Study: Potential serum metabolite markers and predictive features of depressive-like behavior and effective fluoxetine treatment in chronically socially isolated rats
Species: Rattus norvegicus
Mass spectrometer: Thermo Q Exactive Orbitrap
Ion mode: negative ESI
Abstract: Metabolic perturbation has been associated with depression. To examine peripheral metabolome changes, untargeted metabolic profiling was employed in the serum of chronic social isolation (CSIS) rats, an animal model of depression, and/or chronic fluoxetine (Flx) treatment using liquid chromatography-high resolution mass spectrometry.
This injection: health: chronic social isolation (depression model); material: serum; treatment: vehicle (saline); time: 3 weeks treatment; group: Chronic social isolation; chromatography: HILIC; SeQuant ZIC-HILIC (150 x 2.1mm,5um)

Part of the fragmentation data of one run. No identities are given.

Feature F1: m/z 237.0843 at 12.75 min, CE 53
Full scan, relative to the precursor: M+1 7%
[61.9882 100] / [108.0876 34] / [92.0373 30] / [63.9618 26]

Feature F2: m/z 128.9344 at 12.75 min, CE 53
[59.9014 100] / [57.2525 90] / [56.0703 87]

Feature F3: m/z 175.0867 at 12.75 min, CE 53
[132.0877 100] / [131.0839 25] / [131.0476 9] / [74.0251 5] / [87.0571 5] / [83.0255 4] / [91.9732 3]

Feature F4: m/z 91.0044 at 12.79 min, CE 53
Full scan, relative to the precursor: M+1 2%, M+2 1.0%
[61.3290 100] / [75.8952 91] / [74.3936 73] / [50.9795 73] / [53.2095 69] / [65.8207 69]

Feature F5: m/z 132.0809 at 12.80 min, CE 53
[88.0410 100] / [81.9317 22]

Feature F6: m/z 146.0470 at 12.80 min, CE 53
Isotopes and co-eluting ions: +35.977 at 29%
[102.0573 100] / [137.5917 56] / [56.9160 53] / [118.4053 49] / [62.5365 47] / [57.8571 47] / [74.3606 46] / [50.0231 41]

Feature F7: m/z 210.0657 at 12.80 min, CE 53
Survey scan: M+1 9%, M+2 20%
[131.8365 100] / [159.0272 100] / [129.6496 95] / [62.7500 94] / [132.6170 92] / [121.5748 88] / [74.7335 82]

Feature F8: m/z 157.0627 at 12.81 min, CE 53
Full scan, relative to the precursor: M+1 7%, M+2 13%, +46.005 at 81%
[89.0251 100] / [153.4231 43] / [122.4040 43] / [85.0926 36] / [82.4447 36] / [54.8735 35] / [51.1695 34]

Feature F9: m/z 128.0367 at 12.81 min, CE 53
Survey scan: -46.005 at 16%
[128.0367 100] / [89.4050 59] / [115.8301 56] / [120.6921 54] / [63.5311 47] / [94.4344 47] / [110.9646 47]

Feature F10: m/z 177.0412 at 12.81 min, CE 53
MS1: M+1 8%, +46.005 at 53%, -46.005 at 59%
[131.0842 100] / [57.6933 55] / [79.0349 54] / [108.7729 54] / [141.4727 51] / [64.9883 48]

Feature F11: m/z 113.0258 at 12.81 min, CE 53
[68.9957 100] / [85.0299 31] / [97.2987 23] / [73.4526 19] / [54.3867 16] / [58.4464 15] / [53.5505 15] / [52.1739 14]

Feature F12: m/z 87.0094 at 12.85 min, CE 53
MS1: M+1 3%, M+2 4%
[87.0094 100] / [78.8739 36] / [75.0177 35] / [68.0138 31]
